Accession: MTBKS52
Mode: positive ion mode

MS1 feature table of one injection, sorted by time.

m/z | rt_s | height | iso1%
187.028 | 91 | 2.0e1 | -
104.060 | 91 | 7.6e0 | -
419.957 | 91 | 7.1e0 | -
147.031 | 92 | 3.8e1 | -
348.079 | 92 | 2.3e1 | -
442.990 | 92 | 2.1e1 | -
304.000 | 92 | 1.1e1 | -
126.028 | 92 | 4.1e0 | -
133.026 | 92 | 3.0e0 | -
307.086 | 92 | 2.9e1 | -
331.988 | 92 | 5.1e0 | -
134.056 | 92 | 5.1e0 | -
215.022 | 93 | 3.6e1 | -
140.012 | 93 | 2.4e1 | -
335.956 | 93 | 2.3e1 | -
175.028 | 93 | 3.8e1 | -
629.998 | 93 | 5.1e0 | -
524.071 | 93 | 3.4e0 | -
130.029 | 94 | 1.8e1 | -
189.039 | 94 | 1.0e1 | -
102.093 | 94 | 7.9e0 | -
115.009 | 94 | 3.0e0 | -
201.965 | 94 | 2.8e1 | -
200.955 | 94 | 3.0e0 | -
187.113 | 95 | 8.1e0 | -
307.595 | 97 | 8.1e0 | -
130.051 | 97 | 3.1e1 | -
338.099 | 97 | 1.1e1 | -
128.953 | 98 | 1.8e1 | -
673.199 | 98 | 1.0e1 | -
113.966 | 99 | 2.3e1 | -
229.157 | 99 | 1.5e1 | -
143.964 | 99 | 1.1e1 | -
130.055 | 99 | 3.9e1 | -
145.931 | 99 | 9.4e0 | -
117.023 | 99 | 6.2e0 | -
285.946 | 99 | 6.1e0 | -
329.962 | 99 | 4.1e0 | -
327.961 | 99 | 3.0e0 | -
259.973 | 100 | 7.1e0 | -
